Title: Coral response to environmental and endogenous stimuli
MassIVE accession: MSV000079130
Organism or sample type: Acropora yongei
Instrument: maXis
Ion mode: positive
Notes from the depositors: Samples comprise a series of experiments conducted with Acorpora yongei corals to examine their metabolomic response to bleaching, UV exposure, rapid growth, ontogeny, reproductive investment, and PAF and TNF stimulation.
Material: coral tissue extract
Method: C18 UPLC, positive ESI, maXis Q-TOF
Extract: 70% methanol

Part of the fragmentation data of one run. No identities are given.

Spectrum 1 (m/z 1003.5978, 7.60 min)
major (above 50% of base peak): 373.2308. moderate (10-50%): 164.0826	374.2378	653.3433	355.2201	375.2846	246.1249	215.1388	226.9559	654.3359.

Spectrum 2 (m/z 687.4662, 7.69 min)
major (above 50% of base peak): 355.2245. moderate (10-50%): 685.4484	125.0935	261.0686	333.2752	356.2258	617.3871	685.9226	530.8428	135.0006.

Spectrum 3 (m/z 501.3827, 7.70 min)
major (above 50% of base peak): 501.3752. moderate (10-50%): 278.2575	275.1588	337.1860	226.9536	228.9569	345.8249	485.3450	335.1390	280.2762.

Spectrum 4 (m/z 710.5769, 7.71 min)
major (above 50% of base peak): 355.2234. moderate (10-50%): 378.3350	399.3959	356.9062	356.2314	285.1584	477.8990	267.1172	656.8222	463.2941.

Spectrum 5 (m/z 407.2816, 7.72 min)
major (above 50% of base peak): 407.2766. moderate (10-50%): 295.1538	281.1750	296.1541. minor (below 10%): 123.1141	169.0497	170.1630	149.0204	252.2068	255.0991.

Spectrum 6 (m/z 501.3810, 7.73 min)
major (above 50% of base peak): 501.3752. moderate (10-50%): 226.9515	354.8695	247.1596	187.1481	333.2112	485.3374	253.0546	317.2093	194.9379.

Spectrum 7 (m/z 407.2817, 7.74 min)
major (above 50% of base peak): 407.2758. moderate (10-50%): 295.1537	281.1715. minor (below 10%): 296.1612	119.0886	135.0656	227.0904	135.0817	105.1123	294.1880.

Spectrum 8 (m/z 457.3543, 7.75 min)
major (above 50% of base peak): 457.3499. moderate (10-50%): 331.1900	303.8650	412.3211	369.2517	399.1648	446.2292	313.2008	411.3155	285.1211.

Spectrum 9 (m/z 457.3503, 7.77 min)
major (above 50% of base peak): 457.3509. moderate (10-50%): 313.2045	107.9636	397.2668	367.2534	291.8139	390.1629	286.1102	440.2256	164.9360.

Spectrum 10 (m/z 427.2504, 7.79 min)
major (above 50% of base peak): 427.2462	315.1171	189.0140. moderate (10-50%): 167.1027	301.1390	316.1325	150.0497	242.1261	172.0145	281.1332.

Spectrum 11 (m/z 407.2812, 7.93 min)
major (above 50% of base peak): 407.2784	281.1726	203.1815. moderate (10-50%): 315.2726	169.0441	159.1218	105.0714	295.1559	205.1986	201.1611.

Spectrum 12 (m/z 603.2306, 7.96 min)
major (above 50% of base peak): 603.2217. moderate (10-50%): 499.2047	500.2094	559.2266	498.1992	527.2032	330.9018	262.9262	403.3148	342.6749.
